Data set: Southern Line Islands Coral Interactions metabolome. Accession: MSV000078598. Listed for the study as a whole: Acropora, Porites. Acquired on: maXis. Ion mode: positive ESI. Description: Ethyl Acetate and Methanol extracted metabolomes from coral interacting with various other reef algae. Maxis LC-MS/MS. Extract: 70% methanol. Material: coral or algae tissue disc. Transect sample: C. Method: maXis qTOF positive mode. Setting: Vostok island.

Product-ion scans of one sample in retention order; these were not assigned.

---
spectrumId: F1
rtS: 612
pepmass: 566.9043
mzs: [99.044,121.065,125.099,158.964,179.184,222.116,226.952,244.958,265.176,266.192,267.281,282.316,284.329,321.204,442.387,444.361,496.373,506.319,511.420,522.590,533.318,548.557,563.388,563.421,564.379,564.471,565.336,565.372]
intensities: [17,14,13,49,13,14,100,14,13,13,15,24,24,13,15,16,15,15,14,18,14,16,30,18,32,13,40,15]

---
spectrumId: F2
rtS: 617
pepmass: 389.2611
mzs: [109.069,145.101,149.057,161.108,165.053,177.114,183.108,225.908,233.120,250.105,252.873,257.151,261.144,277.151,300.955,320.213,329.113,329.197,331.218,333.380,335.120,359.206,371.167,373.241,374.218,386.977,387.231,387.322]
intensities: [30,32,33,38,31,32,32,30,30,32,37,38,66,41,31,32,31,40,31,36,35,31,31,32,32,33,100,34]

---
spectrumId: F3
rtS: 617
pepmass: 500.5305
mzs: [109.100,125.019,150.128,151.117,158.962,174.105,195.150,207.061,217.762,219.103,226.950,270.322,291.069,311.146,334.341,345.233,352.360,368.893,375.147,441.232,470.702,496.592,497.378,497.574,497.659,498.297,498.576,498.806]
intensities: [8,5,7,6,16,5,5,5,5,7,22,5,5,6,6,6,5,6,6,7,5,5,6,100,5,5,25,10]

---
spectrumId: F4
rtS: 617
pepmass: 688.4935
mzs: [119.085,149.098,154.119,246.143,251.148,259.246,292.153,329.894,435.357,453.270,481.267,482.255,484.291,494.567,494.599,527.381,531.475,554.398,576.360,590.063,621.419,673.549,685.441,685.517,685.578,686.444,686.489,686.571]
intensities: [28,32,28,28,28,28,31,32,32,31,40,36,32,42,54,33,31,34,36,30,51,38,100,46,74,31,34,60]

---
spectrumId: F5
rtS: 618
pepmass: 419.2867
mzs: [111.119,121.059,122.037,123.042,145.156,146.071,158.971,168.112,183.054,203.149,207.140,221.115,230.859,231.131,236.093,237.146,255.154,261.144,263.125,264.166,281.035,317.306,331.225,351.156,359.228,363.208,417.254,417.291]
intensities: [36,31,36,34,37,33,33,41,35,37,34,31,39,38,33,30,38,32,43,42,42,31,30,33,34,32,60,100]

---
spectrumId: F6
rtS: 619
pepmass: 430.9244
mzs: [151.103,158.965,165.089,195.059,205.120,226.951,227.957,229.969,235.290,237.147,249.110,259.129,276.173,279.121,347.275,373.238,374.231,374.274,375.295,382.882,428.233,429.177,429.272,429.304,429.313,429.327,429.363,429.424]
intensities: [10,56,20,9,11,100,9,10,9,12,11,12,9,9,10,12,10,10,9,9,9,11,36,26,22,27,19,11]

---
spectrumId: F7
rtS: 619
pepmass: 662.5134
mzs: [137.139,151.074,151.145,181.011,222.126,226.950,255.162,256.741,257.006,267.116,289.138,299.198,309.268,319.239,322.305,324.370,423.379,474.811,494.572,531.377,591.387,592.592,593.378,613.289,658.518,659.505,659.974,660.522]
intensities: [49,49,49,53,51,82,54,52,56,51,64,65,52,51,51,51,53,52,60,53,85,58,56,53,100,69,51,55]

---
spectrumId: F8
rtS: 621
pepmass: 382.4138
mzs: [124.124,126.128,130.129,135.040,136.048,145.046,158.154,159.159,161.111,167.143,172.174,179.966,183.065,185.115,193.112,219.213,222.125,229.160,253.270,259.154,280.305,284.291,293.162,312.187,315.155,317.140,336.689,364.226]
intensities: [8,6,8,8,7,7,100,8,6,6,9,6,6,7,6,8,7,6,7,9,6,6,6,6,7,7,7,7]

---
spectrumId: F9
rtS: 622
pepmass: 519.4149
mzs: [95.082,139.108,149.055,167.056,175.959,182.052,215.133,234.125,237.141,238.110,238.152,284.297,289.175,299.063,363.220,405.300,417.297,433.189,451.258,457.374,459.417,516.360,516.443,517.287,517.304,517.319,517.376,517.446]
intensities: [28,28,39,27,35,27,27,31,100,28,27,27,30,36,27,34,42,30,58,28,37,49,46,41,37,30,78,45]

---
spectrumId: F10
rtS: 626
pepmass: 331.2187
mzs: [91.053,123.084,124.049,170.108,177.091,191.071,223.099,240.255,240.289,243.133,263.122,265.105,267.043,275.167,284.153,285.104,295.155,301.162,307.317,327.819,329.146,329.186,329.219]
intensities: [60,92,94,57,77,64,100,51,100,34,49,57,45,53,79,74,79,70,43,38,51,83,74]

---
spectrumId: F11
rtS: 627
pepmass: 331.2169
mzs: [91.065,106.088,109.075,135.123,149.092,211.101,213.101,221.124,240.274,244.034,261.100,263.126,273.118,273.176,288.242,329.193]
intensities: [77,92,65,62,50,60,68,75,82,55,38,17,58,67,60,100]

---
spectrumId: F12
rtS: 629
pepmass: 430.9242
mzs: [90.977,111.082,156.989,158.962,172.118,181.081,191.115,200.196,221.154,226.948,233.111,235.137,237.116,246.243,258.280,259.157,261.147,289.141,299.128,307.182,309.275,311.301,313.190,371.233,387.193,403.249,429.308,429.346]
intensities: [26,25,26,100,34,29,32,25,28,30,27,25,25,27,25,28,28,26,32,34,26,31,28,27,32,30,29,27]

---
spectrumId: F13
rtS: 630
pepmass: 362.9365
mzs: [90.977,136.045,158.964,161.098,191.104,193.089,195.050,198.964,221.147,226.949,227.950,242.869,265.144,289.100,291.159,293.136,301.165,301.224,303.113,303.187,305.196,307.223,343.375,347.199,350.042,360.252,361.228,361.271]
intensities: [19,28,79,24,20,42,19,19,23,20,30,20,20,21,21,35,34,22,34,45,22,20,25,23,22,22,100,91]

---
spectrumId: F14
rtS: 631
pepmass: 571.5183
mzs: [119.901,121.070,127.124,149.098,153.056,169.809,193.090,251.156,281.145,303.155,323.147,331.186,375.178,407.902,430.289,473.433,474.796,482.036,499.436,502.391,511.456,515.424,516.442,540.859,568.440,569.388,569.458,569.487]
intensities: [37,39,35,41,38,41,33,35,35,34,37,33,36,34,38,38,34,35,52,34,35,37,35,33,42,43,84,100]

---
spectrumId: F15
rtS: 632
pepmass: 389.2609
mzs: [106.061,121.076,145.019,160.074,177.091,178.981,179.067,188.984,195.103,215.131,235.137,248.145,263.119,263.161,277.141,289.127,295.189,303.231,329.244,330.165,331.178,331.212,332.190,347.151,366.882,373.237,387.199,387.242]
intensities: [30,34,35,32,60,27,30,28,37,31,35,27,31,28,27,27,33,27,30,30,34,47,36,36,28,56,50,100]

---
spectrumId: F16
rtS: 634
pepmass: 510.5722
mzs: [113.058,125.059,131.949,150.138,173.056,178.125,226.953,241.274,254.286,256.265,258.282,263.165,270.165,277.006,282.312,284.293,363.808,377.193,389.338,411.282,449.242,492.547,493.557,494.575,507.326,507.588,508.321,508.552]
intensities: [25,30,27,27,27,25,48,29,73,50,37,25,25,25,34,27,26,25,26,30,27,46,57,25,46,26,92,100]

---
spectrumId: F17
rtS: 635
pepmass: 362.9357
mzs: [90.983,96.088,123.045,123.078,130.136,158.965,163.072,165.086,179.144,207.134,221.109,225.069,226.953,235.137,249.108,251.120,251.165,266.121,293.169,294.216,301.118,303.166,305.208,315.155,318.220,335.186,361.227,361.270]
intensities: [14,14,17,13,13,89,12,15,13,15,13,14,19,14,13,23,15,12,13,12,12,16,26,14,14,20,62,100]

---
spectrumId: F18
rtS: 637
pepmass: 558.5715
mzs: [151.041,151.112,158.962,169.047,170.180,176.979,179.106,193.018,236.102,249.111,311.300,335.185,342.664,357.232,366.896,391.228,431.325,440.279,449.536,451.299,501.457,527.317,555.367,555.382,555.443,555.476,555.842,556.468]
intensities: [59,64,100,60,65,57,57,61,53,52,66,55,49,49,56,51,60,52,52,83,64,51,81,49,69,63,48,64]

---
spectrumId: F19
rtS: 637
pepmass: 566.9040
mzs: [103.906,107.049,158.963,159.970,170.053,176.976,191.142,209.086,226.951,227.950,235.145,251.154,254.283,267.902,282.309,298.340,323.193,385.080,470.382,501.472,506.567,536.576,563.416,564.317,564.385,564.427,565.336,565.349]
intensities: [17,15,57,16,15,15,15,15,100,28,16,18,16,17,34,18,16,16,15,22,20,17,32,16,15,56,26,36]

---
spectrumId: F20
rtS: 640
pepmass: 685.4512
mzs: [101.063,123.091,144.072,158.963,170.087,225.074,226.952,235.097,236.108,270.975,343.221,351.243,362.923,387.310,391.271,454.381,468.248,481.271,555.498,620.410,682.157,682.484,682.618,683.414,683.467,683.521,683.547,683.607]
intensities: [60,56,68,72,62,80,100,59,61,67,59,60,80,59,70,59,64,90,60,64,68,87,60,84,69,67,95,85]

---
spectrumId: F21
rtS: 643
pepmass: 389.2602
mzs: [125.024,137.097,138.061,175.039,193.046,193.076,195.098,203.110,215.122,223.102,262.149,263.097,273.170,274.204,275.161,277.178,283.152,287.137,296.333,301.128,307.178,317.218,321.179,330.101,331.190,345.241,371.222,387.236]
intensities: [49,48,43,46,47,39,43,40,44,50,46,42,47,50,41,43,41,94,44,43,45,52,44,55,57,45,46,100]

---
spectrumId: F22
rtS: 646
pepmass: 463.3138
mzs: [131.066,131.105,158.964,175.079,181.043,191.038,193.086,235.133,251.123,253.146,256.138,270.313,295.152,320.249,347.282,349.191,363.175,367.320,373.219,374.350,375.171,404.314,445.256,460.356,461.229,461.284,461.317,461.372]
intensities: [47,45,72,45,47,48,52,62,63,49,44,54,47,45,54,56,49,53,47,49,46,52,49,73,64,100,88,80]

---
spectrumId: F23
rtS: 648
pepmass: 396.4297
mzs: [46.004,115.075,125.055,126.128,127.147,130.158,153.143,154.156,158.154,159.159,172.055,172.169,173.173,178.982,181.078,186.184,200.203,203.138,256.195,261.067,264.134,279.180,281.139,283.128,329.177,341.200,363.288,394.216]
intensities: [5,6,6,6,5,6,5,5,7,6,5,100,15,6,5,5,6,5,7,6,6,5,5,5,7,6,5,6]

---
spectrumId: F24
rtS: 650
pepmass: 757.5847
mzs: [123.115,153.098,174.129,186.126,197.073,200.111,201.089,249.181,265.108,277.178,320.156,347.192,372.165,400.774,419.222,419.336,487.421,494.561,498.899,542.530,576.718,699.592,753.632,754.605,754.659,755.569,755.610,755.685]
intensities: [45,54,45,69,48,48,45,46,62,46,72,62,46,61,47,46,51,49,47,52,45,47,59,68,72,100,100,60]

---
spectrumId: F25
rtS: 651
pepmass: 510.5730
mzs: [121.066,139.108,161.136,162.143,221.118,226.250,242.283,254.294,256.303,258.276,264.157,265.102,268.294,281.099,282.313,286.315,308.331,314.791,323.144,324.322,396.420,429.337,475.413,493.540,493.570,507.332,508.333,508.579]
intensities: [12,11,10,12,12,11,18,11,12,11,14,10,10,13,12,13,10,12,12,11,20,11,10,11,11,15,21,100]

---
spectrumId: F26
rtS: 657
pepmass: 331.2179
mzs: [101.129,114.089,118.081,119.087,122.013,123.110,125.024,139.106,150.087,159.033,165.083,193.081,195.100,205.128,213.094,219.101,232.996,240.279,241.289,244.126,273.173,290.190,329.194]
intensities: [57,41,52,73,90,56,33,57,49,40,29,68,68,70,70,41,49,44,100,25,57,49,71]

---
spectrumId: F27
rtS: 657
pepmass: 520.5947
mzs: [124.080,136.109,150.094,179.107,181.083,240.261,254.294,270.313,273.153,317.185,319.191,347.266,387.204,431.270,433.283,443.375,451.260,459.305,461.225,481.262,517.333,517.443,518.339,518.382,518.423,518.458,518.558,519.094]
intensities: [34,39,34,38,37,35,35,57,39,35,64,42,42,36,35,42,63,46,39,42,51,39,50,100,35,39,78,39]

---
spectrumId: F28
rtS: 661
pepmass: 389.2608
mzs: [95.045,120.086,121.059,123.040,123.080,133.099,136.045,151.037,164.105,165.094,178.982,179.065,185.126,193.082,235.131,249.111,258.993,259.128,261.141,265.096,271.141,274.995,305.050,327.124,332.197,371.225,387.213,387.223]
intensities: [64,68,63,64,57,58,65,61,56,56,64,64,68,57,58,67,63,57,86,67,58,61,63,57,69,65,68,100]

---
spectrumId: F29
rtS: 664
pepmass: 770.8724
mzs: [158.963,163.107,180.069,184.069,211.093,226.949,237.108,259.143,273.188,289.793,294.938,295.195,307.079,325.059,335.217,361.089,362.922,395.237,430.907,447.903,494.560,554.409,555.399,700.669,767.603,767.697,767.746,768.726]
intensities: [23,16,18,27,15,100,17,15,17,17,35,15,19,16,16,16,75,16,51,25,19,41,23,17,18,19,20,20]

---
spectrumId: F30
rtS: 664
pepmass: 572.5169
mzs: [123.037,158.965,173.147,198.960,211.146,267.094,269.066,275.169,291.221,293.145,295.201,308.322,347.220,361.260,373.078,375.296,485.359,487.412,514.431,540.292,540.333,569.483,570.035,570.304,570.434,570.508,570.721,570.857]
intensities: [72,69,61,72,69,56,64,58,58,63,69,57,65,64,56,69,58,61,57,57,58,93,64,100,58,79,72,61]

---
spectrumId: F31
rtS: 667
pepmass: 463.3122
mzs: [123.042,137.092,139.038,153.163,156.081,186.086,191.074,192.137,207.112,233.117,239.085,251.159,257.104,259.129,290.164,293.176,305.221,337.168,367.322,382.773,396.206,404.245,405.221,461.266,461.296,461.331,461.359,461.470]
intensities: [38,52,43,39,51,40,39,41,41,43,47,49,47,42,44,39,39,63,51,41,51,44,73,83,100,71,90,50]

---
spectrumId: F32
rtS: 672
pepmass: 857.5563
mzs: [193.198,207.140,226.953,329.240,335.215,362.931,401.476,430.919,431.913,447.908,465.217,479.313,491.984,494.561,502.418,508.572,510.318,516.953,570.879,585.203,640.852,789.552,790.556,791.560,797.644,853.590,854.652,855.673]
intensities: [12,11,30,11,11,20,11,16,14,17,14,12,11,28,11,11,11,11,11,13,11,100,48,19,13,23,15,12]

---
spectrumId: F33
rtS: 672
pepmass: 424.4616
mzs: [97.099,113.005,114.029,115.105,122.099,123.117,158.963,172.170,173.077,181.201,194.098,219.033,228.228,229.232,241.138,247.096,255.091,270.276,291.120,309.127,323.144,328.352,335.142,355.148,363.212,383.197,389.306,422.345]
intensities: [48,52,47,45,48,57,50,49,53,44,45,52,92,52,59,51,50,47,48,52,50,51,51,47,50,48,56,100]

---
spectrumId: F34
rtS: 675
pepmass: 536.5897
mzs: [135.079,158.978,175.097,198.120,209.092,227.085,236.117,254.284,254.986,263.197,282.279,293.032,305.140,307.219,337.120,391.331,401.236,424.451,469.360,483.343,492.552,495.266,520.523,520.558,520.587,533.545,534.339,534.566]
intensities: [48,60,60,54,47,51,57,78,49,56,75,51,47,51,48,47,48,68,59,51,70,98,54,63,60,75,59,100]

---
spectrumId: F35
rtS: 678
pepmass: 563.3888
mzs: [107.969,124.046,151.107,158.967,179.109,202.120,226.949,242.268,256.157,266.288,282.314,284.291,301.109,307.142,366.907,387.241,488.373,500.466,522.623,525.850,560.488,560.515,561.324,561.342,561.349,561.394,561.408,561.426]
intensities: [10,9,9,18,9,9,100,11,9,10,30,13,10,9,9,11,10,9,9,9,13,11,30,19,20,18,10,11]

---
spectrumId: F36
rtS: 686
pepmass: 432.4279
mzs: [109.102,158.964,165.101,177.084,178.987,181.821,193.079,196.105,206.119,226.951,229.003,231.095,233.109,239.121,245.809,251.136,263.155,277.102,282.188,285.144,292.164,311.294,312.299,319.192,346.307,373.162,375.205,430.304]
intensities: [15,100,23,17,15,21,17,17,16,47,15,17,16,17,20,20,17,15,18,16,20,18,15,25,16,18,27,16]

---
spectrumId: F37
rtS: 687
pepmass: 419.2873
mzs: [103.011,104.859,123.044,124.047,127.041,172.112,179.070,207.097,209.118,210.113,220.104,221.053,223.093,233.115,235.018,235.129,238.113,254.157,277.147,359.161,359.261,362.125,366.166,371.249,379.210,399.282,417.261,417.294]
intensities: [43,34,43,40,42,45,36,35,38,37,37,49,38,34,38,40,35,41,65,36,71,42,37,65,37,46,56,100]

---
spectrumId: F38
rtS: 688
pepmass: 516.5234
mzs: [95.081,106.953,107.968,172.112,191.041,197.046,213.109,226.953,235.127,253.156,261.138,270.316,305.085,335.179,341.236,427.314,442.245,451.266,455.377,459.193,460.413,483.829,513.392,513.489,513.592,514.296,514.430,514.538]
intensities: [48,42,39,40,38,38,39,100,41,37,39,45,44,40,39,40,41,69,55,58,40,42,53,44,38,38,61,53]

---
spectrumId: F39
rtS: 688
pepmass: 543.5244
mzs: [94.919,123.040,135.009,165.091,175.091,190.095,226.951,235.131,249.162,263.119,277.148,287.316,403.828,438.249,446.231,447.236,457.331,457.408,459.342,460.332,473.284,487.388,501.303,514.274,526.665,540.475,541.427,541.504]
intensities: [41,44,88,42,40,42,42,46,40,56,43,43,47,42,51,41,46,40,40,41,53,65,41,46,50,42,89,100]

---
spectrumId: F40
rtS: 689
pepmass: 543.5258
mzs: [123.040,135.004,147.120,158.971,188.986,191.038,193.079,226.952,233.082,235.131,243.944,278.187,279.157,290.995,292.178,303.156,343.220,381.314,387.303,415.292,422.232,457.442,475.378,486.336,486.395,540.619,541.496,541.819]
intensities: [27,39,26,25,26,23,24,26,23,24,28,29,27,22,26,23,23,23,25,26,22,23,29,24,23,24,100,23]

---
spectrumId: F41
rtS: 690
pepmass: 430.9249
mzs: [90.978,99.042,99.086,124.091,132.091,132.984,137.062,138.065,158.965,181.088,187.143,192.156,226.950,253.114,261.141,277.135,291.110,301.159,303.151,317.143,317.210,347.249,357.251,359.251,360.271,365.237,373.176,429.329]
intensities: [19,19,30,21,20,23,23,24,100,19,24,26,60,21,39,25,24,23,20,19,20,21,19,23,20,22,19,27]

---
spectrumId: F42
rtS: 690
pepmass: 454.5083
mzs: [99.119,104.990,112.110,113.062,116.051,122.037,139.110,165.160,191.072,226.257,227.244,230.252,254.276,258.283,261.150,268.127,300.320,310.357,327.177,336.159,361.341,372.192,385.178,389.224,392.218,405.221,415.279,436.494]
intensities: [35,32,32,38,32,34,35,35,36,81,35,95,73,100,33,33,33,32,33,38,43,45,32,33,32,37,40,56]

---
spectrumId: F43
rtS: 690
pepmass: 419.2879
mzs: [109.021,123.046,127.034,147.117,177.083,207.134,223.087,226.118,235.127,236.133,293.148,303.079,343.217,347.174,347.259,348.194,361.208,362.238,363.254,366.165,377.262,402.277,416.245,417.248,417.257,417.272,417.300,417.379]
intensities: [41,72,41,33,33,37,33,37,34,33,39,38,33,35,37,37,37,37,38,36,40,36,44,84,78,86,100,47]

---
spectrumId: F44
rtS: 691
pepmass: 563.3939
mzs: [73.977,109.101,125.108,137.050,158.830,158.965,168.073,185.912,193.087,226.951,261.079,264.120,270.322,282.314,311.199,320.224,385.260,404.328,413.395,510.564,521.629,532.178,546.493,559.509,561.316,561.377,561.456,561.568]
intensities: [12,19,19,12,11,40,11,12,12,100,11,12,14,35,12,10,11,12,12,14,11,11,12,12,15,16,16,11]

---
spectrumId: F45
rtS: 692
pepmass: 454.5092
mzs: [109.101,181.085,184.984,197.087,226.253,230.246,237.115,243.277,254.286,255.292,258.283,259.165,259.287,280.100,281.121,296.314,311.184,316.182,327.187,345.173,353.266,355.180,372.110,377.362,396.140,416.942,436.517,437.482]
intensities: [33,33,45,36,100,60,32,36,76,31,38,31,31,34,31,31,31,33,34,34,33,31,31,36,33,31,38,36]

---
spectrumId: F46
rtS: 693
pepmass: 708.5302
mzs: [173.095,226.947,286.103,350.162,354.904,362.952,364.969,380.757,430.921,441.216,454.496,496.262,517.623,551.331,552.321,607.393,607.491,608.392,609.388,663.453,664.389,664.455,665.462,667.772,689.475,704.510,705.520,706.507]
intensities: [12,11,10,17,12,12,10,10,12,11,12,15,11,65,20,100,16,42,14,72,10,50,16,11,12,17,29,12]

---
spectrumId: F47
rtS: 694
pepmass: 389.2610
mzs: [93.068,103.013,109.027,123.080,133.985,155.105,170.045,173.088,177.080,178.045,188.980,218.083,251.130,277.141,280.158,281.265,287.148,303.145,303.224,306.191,321.168,329.168,333.275,341.189,345.235,367.400,387.231,387.259]
intensities: [30,37,43,30,33,47,32,39,32,39,29,32,33,34,32,32,34,39,38,39,41,39,37,36,44,51,100,34]

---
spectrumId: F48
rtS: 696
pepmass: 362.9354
mzs: [153.051,158.963,161.009,165.060,188.985,207.154,209.077,217.072,226.926,226.951,235.136,244.864,249.177,257.154,264.201,276.767,297.100,303.152,305.171,305.197,318.270,329.127,346.194,360.191,361.086,361.160,361.230,361.268]
intensities: [15,87,17,14,15,18,16,14,15,39,17,16,16,17,15,14,15,14,14,18,14,14,17,14,16,33,44,100]

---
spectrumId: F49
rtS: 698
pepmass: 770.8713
mzs: [108.080,108.102,109.079,146.167,158.990,161.021,181.085,184.065,191.141,192.081,217.113,226.951,235.129,362.925,364.930,403.328,430.910,431.006,438.796,463.349,476.986,488.852,498.928,571.432,767.503,767.624,767.715,768.643]
intensities: [76,18,26,18,17,18,17,24,17,18,23,100,18,92,19,21,70,19,18,17,18,24,29,18,24,18,18,26]

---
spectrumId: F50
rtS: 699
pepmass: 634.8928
mzs: [112.127,123.047,158.964,205.195,226.952,231.083,254.281,296.980,313.087,352.789,362.925,386.066,397.232,413.128,419.296,423.197,425.333,453.292,454.502,477.193,519.382,567.342,573.526,631.458,631.509,632.450,632.491,632.568]
intensities: [11,11,31,9,100,10,11,10,10,9,21,10,10,10,10,9,11,12,12,9,13,9,18,14,14,12,13,12]

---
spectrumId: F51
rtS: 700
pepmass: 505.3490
mzs: [123.044,172.119,206.133,235.128,239.081,256.304,263.127,270.313,273.226,303.162,315.190,331.190,359.339,366.177,367.145,369.154,373.303,375.249,389.173,398.344,415.376,438.282,445.247,458.340,502.355,502.398,503.320,503.397]
intensities: [28,21,20,24,19,33,31,22,19,32,22,19,19,21,19,19,22,38,21,21,22,25,19,19,33,29,100,49]
